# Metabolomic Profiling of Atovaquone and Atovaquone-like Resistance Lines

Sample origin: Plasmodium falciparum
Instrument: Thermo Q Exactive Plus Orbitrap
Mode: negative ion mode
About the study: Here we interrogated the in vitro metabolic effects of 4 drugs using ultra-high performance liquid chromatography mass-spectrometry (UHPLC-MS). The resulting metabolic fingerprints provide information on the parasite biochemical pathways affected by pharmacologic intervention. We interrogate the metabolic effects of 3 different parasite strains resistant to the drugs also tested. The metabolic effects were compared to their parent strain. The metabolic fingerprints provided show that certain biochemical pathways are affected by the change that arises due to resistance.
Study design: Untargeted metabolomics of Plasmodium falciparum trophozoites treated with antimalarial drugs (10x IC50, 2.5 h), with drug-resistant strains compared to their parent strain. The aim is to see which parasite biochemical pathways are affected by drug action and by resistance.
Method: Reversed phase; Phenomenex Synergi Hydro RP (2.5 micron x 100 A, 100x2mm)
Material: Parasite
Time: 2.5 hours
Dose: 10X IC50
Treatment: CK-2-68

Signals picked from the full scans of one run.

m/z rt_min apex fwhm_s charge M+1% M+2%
219.044 4.48 2.1e5 12 - - -
304.984 4.48 1.6e5 19 - - -
393.109 4.51 3.4e5 12 - - -
322.089 4.51 2.5e5 10 1 11 -
344.071 4.53 2.5e5 9 - - -
127.051 4.56 9.2e4 14 - - -
154.014 4.57 1.2e5 11 - - -
288.977 4.57 1.2e5 12 1 10 -
287.029 4.57 9.2e4 11 - - -
379.111 4.58 1.1e5 8 1 16 -
287.020 4.59 1.6e5 11 - - -
293.037 4.59 1.3e5 11 - - -
366.215 4.64 1.2e5 9 1 21 -
228.049 4.66 1.0e5 41 - - -
141.056 4.66 9.5e4 214 - - -
228.063 4.76 3.1e5 13 1 8 -
268.055 4.79 2.3e5 13 - - -
254.116 4.95 1.7e5 16 1 11 -
384.098 4.99 1.4e5 10 1 16 -
231.098 5.02 3.2e5 12 1 9 -
360.116 5.08 2.5e5 22 1 12 -
219.062 5.08 9.3e4 13 - - -
185.057 5.11 4.0e5 13 1 8 -
225.049 5.11 2.4e5 12 - - -
255.060 5.26 5.2e5 12 1 8 -
128.035 5.26 1.9e5 22 - - -
331.046 5.27 1.0e5 13 1 13 -
337.063 5.29 1.0e5 13 1 15 -
198.041 5.33 1.8e5 9 1 10 -
260.089 5.34 5.3e5 14 1 10 2
345.997 5.46 9.5e4 73 1 9 -
127.001 5.50 3.3e5 73 1 3 -
178.973 5.54 2.5e5 74 - - -
202.987 5.54 2.3e5 73 - - -
181.010 5.54 1.5e5 85 - - -
201.957 5.54 1.2e5 193 - - -
299.006 5.55 6.9e5 73 - - -
207.967 5.55 5.7e5 141 - - -
148.061 5.55 2.7e5 203 - - -
169.048 5.55 2.7e5 80 - - -
